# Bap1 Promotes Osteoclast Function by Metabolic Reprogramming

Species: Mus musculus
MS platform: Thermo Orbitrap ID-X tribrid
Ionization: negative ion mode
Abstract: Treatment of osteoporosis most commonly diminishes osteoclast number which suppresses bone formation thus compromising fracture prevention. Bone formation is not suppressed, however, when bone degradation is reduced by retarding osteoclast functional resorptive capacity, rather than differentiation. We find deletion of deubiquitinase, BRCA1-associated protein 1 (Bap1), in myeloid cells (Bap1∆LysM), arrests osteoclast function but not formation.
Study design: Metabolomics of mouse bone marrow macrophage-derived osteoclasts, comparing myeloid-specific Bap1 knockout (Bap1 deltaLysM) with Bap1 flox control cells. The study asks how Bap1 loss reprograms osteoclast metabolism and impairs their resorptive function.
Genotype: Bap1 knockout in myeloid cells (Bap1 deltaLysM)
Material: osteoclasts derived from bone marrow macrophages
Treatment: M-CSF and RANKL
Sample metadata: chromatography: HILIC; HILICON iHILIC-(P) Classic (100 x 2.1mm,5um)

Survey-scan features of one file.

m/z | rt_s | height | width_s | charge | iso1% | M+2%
132.929 | 302 | 1.2e4 | 17 | - | - | -
97.041 | 302 | 1.1e4 | 20 | - | - | -
114.020 | 302 | 1.1e4 | 10 | - | - | -
210.038 | 302 | 1.0e4 | 8 | - | - | -
236.106 | 302 | 9.9e3 | 8 | - | - | -
68.690 | 302 | 9.7e3 | 8 | - | - | -
308.126 | 302 | 9.3e3 | 7 | - | - | -
94.982 | 302 | 9.2e3 | 33 | - | - | -
136.040 | 302 | 8.9e3 | 19 | - | - | -
145.050 | 302 | 8.8e3 | 15 | - | - | -
93.019 | 302 | 8.8e3 | 12 | - | - | -
269.249 | 302 | 8.4e3 | 13 | - | - | -
68.691 | 302 | 8.3e3 | 8 | - | - | -
123.056 | 302 | 8.1e3 | 12 | - | - | -
624.194 | 302 | 8.0e3 | 8 | - | - | -
199.170 | 302 | 7.7e3 | 17 | - | - | -
96.009 | 302 | 7.3e3 | 19 | - | - | -
130.041 | 302 | 6.8e3 | 12 | - | - | -
137.024 | 302 | 6.4e3 | 10 | - | - | -
82.030 | 302 | 6.3e3 | 19 | - | - | -
85.004 | 302 | 5.6e3 | 31 | - | - | -
125.036 | 302 | 5.4e3 | 20 | - | - | -
164.035 | 302 | 5.3e3 | 10 | - | - | -
143.071 | 302 | 5.1e3 | 13 | - | - | -
187.061 | 302 | 5.0e3 | 19 | - | - | -
168.078 | 302 | 4.9e3 | 12 | - | - | -
143.108 | 302 | 4.8e3 | 22 | - | - | -
199.098 | 302 | 4.3e3 | 20 | - | - | -
151.051 | 302 | 3.7e3 | 15 | - | - | -
243.124 | 302 | 3.6e3 | 19 | - | - | -
173.495 | 304 | 2.5e4 | 15 | - | - | -
469.204 | 304 | 2.4e4 | 8 | - | - | -
68.578 | 304 | 1.5e4 | 10 | - | - | -
279.233 | 304 | 1.1e4 | 15 | - | - | -
116.934 | 304 | 1.1e4 | 17 | - | - | -
253.217 | 304 | 9.1e3 | 17 | - | - | -
73.029 | 304 | 8.9e3 | 17 | - | - | -
127.015 | 304 | 8.6e3 | 109 | - | - | -
157.087 | 304 | 7.3e3 | 14 | - | - | -
116.025 | 304 | 6.9e3 | 24 | - | - | -
157.050 | 304 | 5.5e3 | 29 | - | - | -
118.041 | 304 | 4.8e3 | 15 | - | - | -
84.009 | 304 | 4.5e3 | 20 | - | - | -
181.070 | 306 | 3.7e4 | 8 | 1 | 18 | -
82.041 | 306 | 8.3e3 | 20 | - | - | -
68.014 | 306 | 7.9e3 | 20 | - | - | -
144.975 | 306 | 5.5e3 | 19 | - | - | -
69.009 | 306 | 4.9e3 | 13 | - | - | -
111.009 | 306 | 4.6e3 | 9 | - | - | -
445.158 | 307 | 1.9e4 | 7 | - | - | -
217.048 | 307 | 1.5e4 | 8 | - | - | -
163.040 | 307 | 1.5e4 | 7 | - | - | -
119.050 | 307 | 1.4e4 | 7 | - | - | -
187.109 | 307 | 1.3e4 | 8 | - | - | -
148.040 | 307 | 9.8e3 | 19 | - | - | -
93.035 | 307 | 9.1e3 | 15 | - | - | -
116.928 | 307 | 8.6e3 | 22 | - | - | -
100.986 | 307 | 7.7e3 | 17 | - | - | -
172.958 | 307 | 6.4e3 | 15 | - | - | -
360.087 | 307 | 5.6e3 | 9 | - | - | -
127.051 | 307 | 5.6e3 | 24 | - | - | -
329.220 | 307 | 5.2e3 | 7 | - | - | -
170.997 | 307 | 3.6e3 | 9 | - | - | -
81.046 | 307 | 3.4e3 | 16 | - | - | -
205.160 | 307 | 2.4e3 | 19 | - | - | -
110.036 | 307 | 2.0e3 | 23 | - | - | -
165.034 | 309 | 2.1e4 | 9 | - | - | -
171.139 | 309 | 3.2e3 | 7 | - | - | -
193.035 | 309 | 2.5e3 | 14 | - | - | -
243.028 | 309 | 2.1e3 | 9 | - | - | -
172.098 | 309 | 2.1e3 | 9 | - | - | -
293.065 | 311 | 1.3e4 | 9 | - | - | -
436.892 | 311 | 4.0e3 | 14 | - | - | -
96.970 | 312 | 2.7e4 | 10 | - | - | -
146.962 | 312 | 1.2e4 | 16 | - | - | -
173.981 | 312 | 4.9e3 | 16 | - | - | -
154.992 | 312 | 4.1e3 | 16 | - | - | -
148.959 | 312 | 3.7e3 | 16 | - | - | -
158.925 | 312 | 2.5e3 | 10 | - | - | -
318.077 | 314 | 4.0e4 | 12 | 1 | 12 | -
316.532 | 314 | 2.3e4 | 12 | - | - | -
176.056 | 314 | 1.9e4 | 12 | - | - | -
346.054 | 314 | 1.2e4 | 10 | - | - | -
356.951 | 314 | 1.1e4 | 9 | - | - | -
158.534 | 314 | 1.0e4 | 12 | - | - | -
132.967 | 314 | 8.2e3 | 14 | - | - | -
164.039 | 314 | 7.0e3 | 12 | - | - | -
514.919 | 314 | 6.7e3 | 12 | - | - | -
317.033 | 314 | 4.3e3 | 12 | - | - | -
336.975 | 314 | 3.2e3 | 14 | - | - | -
454.952 | 314 | 3.2e3 | 7 | - | - | -
110.636 | 314 | 2.0e3 | 9 | - | - | -
111.336 | 314 | 1.9e3 | 12 | - | - | -
398.909 | 314 | 1.5e3 | 10 | - | - | -
470.906 | 316 | 4.2e4 | 12 | 1 | 11 | -
634.074 | 316 | 2.2e4 | 10 | 1 | 24 | -
746.068 | 316 | 1.2e4 | 9 | - | - | -
356.953 | 316 | 1.1e4 | 10 | - | - | -
322.073 | 316 | 1.0e4 | 16 | - | - | -
158.046 | 316 | 9.3e3 | 12 | - | - | -
468.942 | 316 | 8.1e3 | 12 | - | - | -
212.934 | 316 | 6.6e3 | 10 | - | - | -
746.055 | 316 | 6.5e3 | 9 | - | - | -
608.901 | 316 | 6.3e3 | 9 | - | - | -
368.075 | 316 | 6.1e3 | 10 | - | - | -
642.872 | 316 | 4.0e3 | 10 | - | - | -
548.883 | 316 | 3.9e3 | 10 | - | - | -
172.941 | 316 | 2.8e3 | 10 | - | - | -
604.887 | 316 | 2.8e3 | 7 | - | - | -
402.924 | 316 | 2.3e3 | 12 | - | - | -
530.873 | 316 | 1.9e3 | 10 | - | - | -
244.960 | 318 | 2.2e4 | 14 | - | - | -
468.948 | 318 | 1.5e4 | 12 | - | - | -
346.056 | 318 | 1.4e4 | 10 | - | - | -
222.984 | 318 | 1.1e4 | 12 | - | - | -
634.064 | 318 | 8.8e3 | 12 | 1 | 17 | -
458.051 | 318 | 3.4e3 | 9 | - | - | -
150.978 | 318 | 2.4e3 | 14 | - | - | -
284.949 | 318 | 2.4e3 | 16 | - | - | -
266.932 | 318 | 2.1e3 | 10 | - | - | -
88.988 | 318 | 1.8e3 | 17 | - | - | -
265.934 | 318 | 1.5e3 | 12 | - | - | -
315.030 | 318 | 1.4e3 | 9 | - | - | -
264.934 | 319 | 3.8e4 | 16 | - | - | -
222.986 | 319 | 1.1e4 | 12 | - | - | -
159.030 | 319 | 1.1e4 | 12 | - | - | -
210.911 | 319 | 9.9e3 | 17 | - | - | -
196.895 | 319 | 9.6e3 | 17 | - | - | -
222.987 | 319 | 6.3e3 | 10 | - | - | -
436.896 | 319 | 6.1e3 | 10 | - | - | -
514.912 | 319 | 5.6e3 | 12 | - | - | -
283.944 | 319 | 3.9e3 | 16 | - | - | -
118.951 | 319 | 3.8e3 | 14 | - | - | -
548.891 | 319 | 3.6e3 | 9 | - | - | -
284.942 | 319 | 3.0e3 | 16 | - | - | -
101.061 | 319 | 2.4e3 | 19 | - | - | -
241.012 | 319 | 2.4e3 | 12 | - | - | -
343.995 | 319 | 2.1e3 | 7 | - | - | -
208.962 | 319 | 1.9e3 | 12 | - | - | -
188.963 | 321 | 2.9e4 | 19 | - | - | -
351.069 | 321 | 1.2e4 | 11 | - | - | -
342.911 | 321 | 1.1e4 | 9 | - | - | -
373.191 | 321 | 9.7e3 | 9 | - | - | -
355.236 | 321 | 6.9e3 | 9 | - | - | -
111.021 | 321 | 5.0e3 | 9 | - | - | -
481.083 | 321 | 3.4e3 | 7 | - | - | -
143.556 | 321 | 2.5e3 | 9 | - | - | -
362.102 | 321 | 2.2e3 | 16 | - | - | -
239.140 | 321 | 1.4e3 | 7 | - | - | -
331.072 | 323 | 2.4e4 | 7 | - | - | -
179.056 | 323 | 2.1e4 | 7 | - | - | -
185.057 | 323 | 1.5e4 | 9 | - | - | -
96.977 | 323 | 9.6e3 | 28 | - | - | -
190.018 | 323 | 8.9e3 | 9 | - | - | -
119.035 | 323 | 8.7e3 | 14 | - | - | -
355.234 | 323 | 8.1e3 | 9 | - | - | -
234.044 | 323 | 5.3e3 | 7 | - | - | -
162.045 | 323 | 4.2e3 | 9 | - | - | -
156.936 | 323 | 3.5e3 | 10 | - | - | -
170.952 | 323 | 3.4e3 | 14 | - | - | -
99.045 | 323 | 3.0e3 | 35 | - | - | -
440.185 | 323 | 2.7e3 | 9 | - | - | -
135.971 | 323 | 2.6e3 | 19 | - | - | -
87.004 | 323 | 2.2e3 | 19 | - | - | -
108.046 | 323 | 2.1e3 | 7 | - | - | -
99.926 | 323 | 1.9e3 | 14 | - | - | -
217.030 | 323 | 1.5e3 | 7 | - | - | -
238.108 | 323 | 1.3e3 | 7 | - | - | -
113.024 | 325 | 3.9e4 | 12 | 1 | 4 | -
173.093 | 325 | 7.2e3 | 12 | - | - | -
643.382 | 325 | 4.2e3 | 7 | - | - | -
177.040 | 325 | 2.8e3 | 7 | - | - | -
134.061 | 325 | 2.3e3 | 12 | - | - | -
334.072 | 326 | 1.7e4 | 9 | - | - | -
166.532 | 326 | 2.9e3 | 7 | - | - | -
271.004 | 328 | 2.4e4 | 19 | - | - | -
611.047 | 328 | 8.1e3 | 7 | - | - | -
736.063 | 328 | 6.4e3 | 7 | - | - | -
363.099 | 328 | 6.3e3 | 14 | - | - | -
364.090 | 328 | 5.1e3 | 9 | - | - | -
364.093 | 328 | 4.9e3 | 9 | - | - | -
335.095 | 328 | 4.6e3 | 12 | - | - | -
79.957 | 330 | 2.7e4 | 7 | - | - | -
85.029 | 330 | 1.2e4 | 14 | - | - | -
488.116 | 330 | 6.2e3 | 9 | - | - | -
736.051 | 330 | 5.5e3 | 9 | - | - | -
488.110 | 330 | 5.4e3 | 12 | - | - | -
521.030 | 330 | 5.0e3 | 10 | - | - | -
503.043 | 330 | 4.3e3 | 9 | - | - | -
124.013 | 332 | 2.2e4 | 12 | - | - | -
123.998 | 332 | 1.2e4 | 12 | - | - | -
250.021 | 332 | 1.1e4 | 14 | - | - | -
80.965 | 332 | 9.6e3 | 17 | - | - | -
874.085 | 332 | 9.6e3 | 12 | - | - | -
69.341 | 332 | 8.1e3 | 9 | - | - | -
874.102 | 332 | 7.7e3 | 10 | - | - | -
628.061 | 332 | 6.5e3 | 10 | - | - | -
81.962 | 332 | 5.1e3 | 14 | - | - | -
123.975 | 332 | 4.7e3 | 10 | - | - | -
128.007 | 332 | 4.1e3 | 14 | - | - | -
